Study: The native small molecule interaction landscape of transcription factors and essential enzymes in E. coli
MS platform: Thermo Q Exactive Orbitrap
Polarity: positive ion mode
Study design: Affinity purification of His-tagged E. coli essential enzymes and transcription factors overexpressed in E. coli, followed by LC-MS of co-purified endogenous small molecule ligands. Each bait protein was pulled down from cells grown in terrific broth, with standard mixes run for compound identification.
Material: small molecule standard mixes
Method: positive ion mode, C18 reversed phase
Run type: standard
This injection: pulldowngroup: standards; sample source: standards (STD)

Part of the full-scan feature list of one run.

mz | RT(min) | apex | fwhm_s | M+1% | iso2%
282.055 | 2.82 | 3.4e4 | 5 | - | -
237.981 | 2.82 | 2.7e4 | 5 | - | -
396.955 | 2.82 | 2.3e4 | 5 | - | -
191.996 | 2.82 | 2.0e4 | 4 | - | -
236.050 | 2.84 | 8.6e4 | 5 | - | -
247.026 | 2.84 | 4.4e4 | 10 | - | -
321.029 | 2.84 | 4.2e4 | 5 | - | -
218.013 | 2.84 | 4.1e4 | 4 | - | -
329.242 | 2.84 | 4.0e4 | 67 | - | -
361.903 | 2.84 | 3.9e4 | 5 | - | -
229.990 | 2.84 | 3.8e4 | 5 | - | -
290.889 | 2.84 | 2.8e4 | 7 | - | -
261.042 | 2.84 | 2.3e4 | 10 | - | -
217.990 | 2.84 | 1.8e4 | 4 | - | -
264.912 | 2.84 | 1.8e4 | 27 | - | -
313.274 | 2.84 | 1.3e4 | 39 | - | -
311.169 | 2.84 | 1.3e4 | 87 | - | -
215.118 | 2.86 | 2.0e5 | 5 | - | -
278.186 | 2.86 | 2.0e5 | 8 | 21 | -
162.091 | 2.86 | 1.9e5 | 5 | - | -
189.102 | 2.86 | 1.9e5 | 6 | 17 | -
175.088 | 2.86 | 1.7e5 | 5 | - | -
275.097 | 2.86 | 1.6e5 | 5 | - | -
331.058 | 2.86 | 1.5e5 | 5 | - | -
555.145 | 2.86 | 1.5e5 | 3 | - | -
367.773 | 2.86 | 1.4e5 | 5 | - | -
307.123 | 2.86 | 1.3e5 | 5 | - | -
186.055 | 2.86 | 1.2e5 | 5 | - | -
374.056 | 2.86 | 1.1e5 | 5 | - | -
170.096 | 2.86 | 1.1e5 | 6 | - | -
332.056 | 2.86 | 1.1e5 | 5 | - | -
590.115 | 2.86 | 9.9e4 | 6 | - | -
332.045 | 2.86 | 9.4e4 | 3 | - | -
172.076 | 2.86 | 9.0e4 | 5 | - | -
289.048 | 2.86 | 8.9e4 | 5 | - | -
318.066 | 2.86 | 8.8e4 | 5 | - | -
238.136 | 2.86 | 7.7e4 | 5 | - | -
295.050 | 2.86 | 7.5e4 | 5 | - | -
165.051 | 2.86 | 7.1e4 | 7 | - | -
439.037 | 2.86 | 6.1e4 | 4 | - | -
